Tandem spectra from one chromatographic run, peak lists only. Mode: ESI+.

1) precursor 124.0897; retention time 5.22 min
83.062	114
124.087	999

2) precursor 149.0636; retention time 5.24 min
105.036	159
131.921	64
149.061	999

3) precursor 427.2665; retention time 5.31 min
95.081	42
137.131	45
169.058	58
191.043	74
207.102	47
215.200	47
216.068	62
223.149	51
229.032	47
229.223	54
237.099	49
254.248	129
271.077	65
285.242	999
286.242	326
287.948	45
288.351	47
313.017	47
319.035	58
336.329	54
365.202	154
373.719	67
381.898	49
385.991	47
387.136	47
405.003	56
408.025	56
408.255	85

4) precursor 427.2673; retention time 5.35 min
95.084	148
119.082	61
125.056	72
125.132	70
142.939	70
145.086	67
186.913	84
192.953	81
194.992	87
198.058	67
207.125	87
216.067	200
248.041	84
254.251	226
255.261	84
259.002	70
285.245	999
286.246	327
289.041	87
321.162	104
354.211	70
368.969	64
384.969	81
394.052	113
407.298	113
408.262	356
409.224	96
420.267	70

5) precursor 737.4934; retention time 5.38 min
117.062	76
184.062	79
192.108	71
256.135	55
283.138	50
310.067	63
314.719	107
421.155	55
423.006	73
425.209	79
427.257	60
428.200	60
445.279	66
455.048	71
506.217	58
509.103	58
520.671	63
582.269	66
584.894	68
595.178	84
610.259	76
623.535	81
633.293	76
654.064	71
679.448	71
702.026	100
735.476	60
737.504	999

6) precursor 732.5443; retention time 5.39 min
117.088	630
131.069	315
140.067	329
175.138	438
177.134	452
184.075	301
209.121	260
216.912	287
231.975	315
233.184	397
277.871	342
299.133	260
338.130	479
352.989	342
375.162	287
413.243	315
428.196	370
481.259	274
522.859	260
528.334	315
635.259	287
655.343	274
692.775	602
717.505	342
718.448	260
720.353	329
730.166	315
732.550	999

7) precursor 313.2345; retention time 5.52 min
82.949	55
83.083	41
85.024	35
105.034	45
123.078	26
140.117	46
149.060	338
161.004	41
169.158	33
176.964	41
177.006	54
183.094	52
192.956	29
194.860	28
236.117	36
249.165	23
250.943	46
258.969	59
264.072	72
285.110	36
290.040	49
290.129	25
291.237	25
295.230	25
296.119	36
298.276	25
308.901	35
313.232	999

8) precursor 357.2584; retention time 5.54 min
81.070	49
113.061	67
131.086	55
150.893	33
156.021	43
160.086	39
165.090	57
173.135	43
217.927	43
260.016	39
265.262	43
273.950	43
284.173	35
288.926	35
313.029	49
317.202	33
336.267	84
341.224	31
344.922	55
347.203	41
357.259	999

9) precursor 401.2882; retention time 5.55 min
93.069	54
101.000	64
127.035	62
133.106	67
134.104	64
149.060	83
158.051	62
166.057	75
182.036	118
195.984	51
202.001	51
238.076	62
272.940	48
276.187	94
291.205	72
294.329	51
296.875	46
299.141	62
310.168	59
324.283	48
327.266	56
348.790	64
358.926	86
383.338	56
399.197	56
399.253	86
399.313	123
401.285	999

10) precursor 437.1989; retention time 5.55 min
86.034	89
109.101	80
127.108	77
139.008	83
158.979	89
162.116	86
168.095	80
200.966	71
211.022	89
226.949	83
235.213	71
255.111	96
255.216	92
261.050	74
268.253	80
269.253	133
280.873	99
287.241	108
289.156	80
299.259	999
300.258	123
399.253	120
416.155	77
417.406	111
418.456	114
421.287	108
427.048	96
437.197	567

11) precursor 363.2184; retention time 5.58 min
80.949	86
148.069	76
149.059	93
152.022	73
166.098	143
179.984	76
188.091	60
243.176	53
245.134	73
247.992	60
260.019	73
275.978	90
317.911	73
328.130	129
329.221	93
354.184	120
355.161	56
356.245	86
358.120	63
360.436	63
361.235	53
363.214	999

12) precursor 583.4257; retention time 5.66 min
293.183	133
311.190	772
312.190	146
329.200	978
330.202	212
347.212	543
348.217	146
583.425	999

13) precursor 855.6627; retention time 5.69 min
293.181	59
311.192	236
312.191	68
329.203	299
347.211	315
348.221	65
583.330	42
583.424	999
584.426	396
585.430	90

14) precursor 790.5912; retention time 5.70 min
157.127	215
168.033	315
184.078	522
194.093	292
205.049	192
234.174	269
293.938	200
311.186	207
349.274	269
362.855	200
367.338	192
377.932	246
382.188	261
388.167	192
408.174	230
435.235	200
458.149	192
479.218	207
489.137	215
572.635	207
644.014	254
645.048	246
657.964	200
690.014	215
742.740	207
744.356	230
758.537	230
790.581	999

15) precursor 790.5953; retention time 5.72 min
117.091	763
168.041	347
182.033	291
184.071	999
226.791	305
285.077	291
313.200	319
332.014	319
337.050	333
371.185	277
381.046	416
406.167	305
434.188	361
437.218	347
451.260	319
465.120	291
468.695	305
472.300	305
476.160	319
524.228	305
533.025	291
608.825	361
621.175	402
644.083	333
691.316	361
743.106	305
755.136	333
769.064	291

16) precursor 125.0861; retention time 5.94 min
84.959	418
102.960	96
125.087	999

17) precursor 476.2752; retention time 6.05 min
120.964	94
149.099	66
163.147	63
166.086	72
175.092	72
195.003	132
201.020	72
204.035	72
218.066	72
218.161	66
239.227	78
260.957	72
262.980	81
265.047	103
269.068	66
311.294	75
313.267	194
315.004	72
337.272	75
339.293	279
353.201	66
353.279	116
373.267	78
420.204	69
433.233	498
434.237	119
435.242	69
476.280	999

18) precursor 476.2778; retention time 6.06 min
83.049	49
120.964	61
133.101	45
135.080	49
143.085	47
146.003	49
148.078	52
165.085	52
178.049	42
198.046	64
245.225	61
266.281	55
313.253	57
313.283	76
337.275	120
339.294	222
357.297	50
387.194	49
415.217	104
416.412	43
433.231	524
434.235	187
444.334	59
451.734	47
455.750	47
467.209	52
473.361	78
476.280	999

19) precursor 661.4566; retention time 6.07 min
86.094	84
90.976	73
166.071	62
215.997	76
226.018	62
236.892	59
313.109	67
315.031	84
319.008	78
371.196	98
374.053	101
380.230	62
382.193	70
442.690	84
449.190	76
461.742	62
463.255	64
471.184	70
492.117	81
496.969	64
507.277	90
551.876	62
658.306	87
658.399	76
658.804	64
659.400	70
659.479	70
661.449	999

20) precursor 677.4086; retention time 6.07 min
145.048	73
165.164	91
184.046	70
184.074	82
203.058	142
233.133	82
233.171	73
251.233	76
253.148	73
347.029	79
366.136	106
371.852	70
398.981	85
441.200	82
447.188	76
451.126	70
488.790	91
518.524	70
519.529	88
536.522	70
543.837	82
573.363	76
574.198	76
603.431	85
631.399	142
632.412	88
675.252	91
677.414	999

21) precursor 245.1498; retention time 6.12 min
98.976	62
109.101	57
121.103	47
124.083	81
162.117	52
163.003	44
163.097	62
185.177	47
187.008	44
190.960	67
204.101	81
221.151	89
228.050	49
228.230	42
243.281	52
245.148	999

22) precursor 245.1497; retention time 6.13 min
85.028	450
118.916	350
158.989	266
165.081	300
170.058	366
189.080	316
198.971	400
202.194	999
203.183	400
205.134	400
213.892	366
217.882	466
220.149	616
220.198	316
223.203	283
226.179	516
243.287	316

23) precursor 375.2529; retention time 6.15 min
90.976	27
95.083	31
98.104	37
107.059	30
110.100	36
183.110	30
192.982	23
213.069	28
215.186	28
245.150	29
247.190	29
251.140	26
254.121	29
265.135	28
276.133	50
289.036	32
302.984	27
307.193	32
308.921	26
311.171	23
315.205	26
318.001	38
325.225	26
333.326	37
341.217	36
357.264	23
373.274	26
375.253	999

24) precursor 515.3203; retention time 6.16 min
86.031	80
104.101	70
183.006	70
185.023	70
192.054	102
203.139	67
218.081	73
224.943	54
230.854	70
236.219	60
265.176	73
274.282	80
290.160	108
296.302	73
342.309	137
354.031	60
371.182	76
371.215	57
423.169	70
434.279	127
459.245	73
459.319	57
473.260	60
475.282	64
512.427	86
513.217	92
513.299	191
515.322	999

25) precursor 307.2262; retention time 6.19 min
105.067	51
137.009	53
149.025	67
149.132	40
157.103	31
183.091	44
184.072	40
207.136	34
217.005	33
228.963	36
235.057	42
237.039	42
262.008	42
274.141	65
307.226	999

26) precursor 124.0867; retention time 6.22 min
83.058	48
124.087	999

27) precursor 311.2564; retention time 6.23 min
81.069	73
95.016	47
95.088	101
102.064	75
107.020	70
151.068	75
177.153	49
193.086	47
217.983	60
236.209	75
250.131	75
252.114	55
277.212	57
281.209	49
286.203	73
289.084	96
293.069	44
294.052	104
297.250	73
309.132	47
309.247	91
309.751	70
311.260	999

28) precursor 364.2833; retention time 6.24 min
99.120	76
121.100	42
218.050	64
220.177	40
284.129	38
285.310	64
291.278	64
293.168	54
303.278	40
332.265	50
342.243	68
347.104	40
348.284	45
362.151	52
364.286	999

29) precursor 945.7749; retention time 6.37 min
345.240	999
346.243	175
640.494	55
641.492	64
645.506	263
646.510	80

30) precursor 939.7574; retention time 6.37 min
321.212	105
339.223	381
340.227	99
345.240	308
357.234	495
358.237	102
375.244	197
376.245	44
639.490	999
640.494	404
641.496	81

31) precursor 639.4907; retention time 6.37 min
321.212	171
322.216	67
337.111	99
339.222	999
340.226	223
341.234	74
345.237	100
357.234	867
358.236	148
375.244	367
376.245	57
639.492	666

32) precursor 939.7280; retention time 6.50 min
343.225	999
344.227	179
641.477	232
642.481	107

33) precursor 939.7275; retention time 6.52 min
343.224	999
344.228	175
641.475	281
642.479	105

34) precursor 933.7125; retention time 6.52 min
337.207	98
343.225	772
344.231	48
355.218	435
356.222	84
373.228	369
374.233	63
635.459	999
636.467	350
637.464	109
641.476	102

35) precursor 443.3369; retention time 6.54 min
85.029	67
140.070	56
165.093	58
221.115	109
229.911	61
241.077	78
284.166	70
289.244	81
294.101	97
295.193	75
339.213	86
355.219	58
356.237	86
357.228	72
373.233	64
374.224	92
385.063	75
385.259	89
398.257	92
400.257	92
413.211	56
424.287	58
427.361	58
440.269	58
441.308	56
441.331	89
441.396	58
443.336	999

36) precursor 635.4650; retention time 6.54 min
123.083	93
129.072	89
137.031	93
164.927	93
187.106	80
195.049	77
227.084	89
241.066	77
268.996	77
271.800	109
321.238	115
337.106	999
337.208	96
337.234	121
338.085	156
338.113	326
355.220	731
355.287	83
356.229	182
357.225	131
373.168	96
373.229	932
392.193	153
399.020	102
463.273	96
487.281	77
632.172	80
633.418	144

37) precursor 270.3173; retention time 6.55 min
101.075	30
123.882	33
140.034	20
140.977	31
144.106	25
149.107	26
149.131	27
158.145	30
187.116	25
189.118	38
191.107	21
213.076	25
218.798	26
229.138	26
230.142	49
231.803	39
236.144	49
237.064	20
243.036	33
257.119	38
270.319	999

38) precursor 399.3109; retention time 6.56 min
85.027	44
109.096	38
119.090	33
125.095	43
127.111	39
140.066	43
142.948	33
153.130	33
194.916	38
209.089	44
219.126	41
231.175	39
235.087	39
242.010	39
253.200	30
271.245	39
277.922	43
289.917	33
302.255	28
341.261	44
355.216	41
367.978	51
375.152	60
380.313	36
383.348	41
384.334	30
397.180	74
399.313	999

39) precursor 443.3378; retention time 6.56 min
119.051	74
123.086	49
124.081	70
136.080	55
137.131	57
160.018	59
164.010	43
165.056	55
165.100	70
182.080	80
216.923	45
237.113	55
241.194	43
258.955	45
264.029	78
285.064	49
298.170	45
300.244	53
325.271	53
327.273	43
338.105	43
339.223	43
360.345	74
373.218	96
423.280	41
441.361	74
441.422	47
443.334	999

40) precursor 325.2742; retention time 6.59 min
77.004	100
81.068	72
111.113	57
117.071	57
123.070	57
132.060	81
138.953	60
161.131	45
173.101	74
185.211	45
189.170	84
193.081	62
199.175	55
216.033	55
227.203	72
245.189	45
259.173	62
265.264	108
277.196	65
282.129	76
283.277	45
291.273	93
292.265	60
310.263	43
310.295	110
314.024	65
323.256	48
325.277	999

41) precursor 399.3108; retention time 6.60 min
85.030	31
95.090	26
130.115	29
131.986	29
164.932	38
168.041	29
209.082	39
213.077	30
215.027	27
215.183	26
256.167	27
288.087	29
299.254	27
313.891	33
317.209	29
327.915	51
337.191	29
339.224	55
341.286	31
343.222	27
348.177	30
349.012	29
355.156	47
356.035	47
366.127	38
388.244	38
397.296	29
399.312	999

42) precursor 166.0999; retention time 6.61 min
82.070	67
84.956	46
121.065	64
124.051	64
124.089	458
125.085	263
139.101	87
148.013	61
148.084	81
151.013	72
166.097	999

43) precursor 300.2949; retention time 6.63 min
81.069	77
84.088	77
85.098	100
95.077	113
97.099	168
99.117	84
109.050	87
111.116	200
125.005	71
125.127	68
133.101	90
165.115	68
166.167	68
172.105	81
175.156	90
179.152	74
249.261	87
254.264	90
256.235	71
257.261	87
263.236	187
267.191	97
282.281	93
282.322	113
283.227	103
298.259	119
298.311	110
300.294	999

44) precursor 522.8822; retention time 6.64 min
88.035	500
106.045	350
117.089	416
134.087	416
147.116	350
175.135	483
185.986	500
219.084	549
221.180	383
233.178	450
238.146	500
245.102	466
257.098	416
279.163	433
327.199	333
340.309	549
341.235	333
341.307	999
373.276	350
381.978	350
394.189	350
420.889	333
421.291	466
466.175	383
508.309	716
509.411	616
517.326	333
521.282	433

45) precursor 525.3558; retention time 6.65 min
86.095	60
113.134	92
161.013	66
184.075	60
195.130	68
215.149	66
220.939	63
223.105	68
259.175	60
273.173	74
285.281	74
290.157	74
322.256	66
327.202	126
341.313	202
342.307	97
347.236	71
354.296	89
371.234	97
394.986	63
419.220	60
421.271	171
508.250	105
509.356	66
510.430	84
522.360	66
523.371	79
525.351	999

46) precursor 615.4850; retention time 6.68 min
89.056	303
117.072	131
133.085	183
134.091	204
147.084	173
177.112	225
204.974	173
224.128	146
243.945	209
248.981	131
249.907	152
265.155	173
266.928	282
276.094	183
283.261	167
285.884	141
339.302	288
395.948	152
397.167	131
415.254	507
416.265	230
421.217	162
553.735	141
597.467	277
603.828	209
613.277	146
613.305	188
615.487	999

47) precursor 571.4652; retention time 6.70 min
89.062	165
91.076	105
109.100	94
124.075	109
125.125	83
133.086	338
136.073	101
177.085	86
177.113	293
207.992	135
263.121	83
265.169	116
283.175	210
313.283	274
314.277	94
324.140	116
327.199	158
354.885	83
365.931	207
371.235	999
374.841	113
423.184	154
545.367	90
550.898	98
553.434	113
554.437	90
559.044	105
571.465	207

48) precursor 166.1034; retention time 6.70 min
83.086	49
84.044	134
84.957	40
124.087	999
125.089	160
126.072	63
143.999	61
148.084	110

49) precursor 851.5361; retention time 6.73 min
126.053	83
131.048	83
153.016	65
169.136	89
179.017	77
184.075	157
275.113	74
287.119	77
365.191	74
377.253	74
393.230	83
395.091	98
440.741	68
442.271	86
540.541	68
546.857	80
564.250	92
581.911	98
591.016	101
621.262	89
641.787	71
647.182	80
717.954	86
720.275	86
748.489	89
805.533	148
806.529	86
851.537	999

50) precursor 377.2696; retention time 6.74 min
80.949	23
96.925	57
97.100	63
105.069	39
109.100	35
112.085	24
124.085	53
133.087	112
167.024	36
169.100	42
171.059	33
177.156	29
195.126	171
196.122	35
219.094	30
269.224	33
293.047	27
309.957	47
317.166	55
319.162	30
319.194	32
334.031	30
340.212	24
344.215	29
359.199	37
361.218	65
375.134	30
377.270	999

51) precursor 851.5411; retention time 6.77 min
133.094	69
140.075	61
157.083	54
177.125	61
195.110	54
341.308	56
366.988	52
368.950	56
377.199	54
378.251	52
383.238	59
412.163	59
426.305	69
472.172	59
495.094	71
513.191	64
531.335	79
591.232	56
591.332	61
650.847	52
667.220	54
667.801	52
694.929	79
792.472	49
801.530	49
805.522	88
847.588	130
851.538	999

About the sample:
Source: Homo sapiens
Acquired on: impact
Preparation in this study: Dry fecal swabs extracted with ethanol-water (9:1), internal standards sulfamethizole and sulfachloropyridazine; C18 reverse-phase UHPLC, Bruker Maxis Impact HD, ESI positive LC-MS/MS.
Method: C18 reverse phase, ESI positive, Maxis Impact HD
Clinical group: healthy
Extract: ethanol-water (9:1)
Time: day 18
Material: feces
Data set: Malawi Legume Study
Accession: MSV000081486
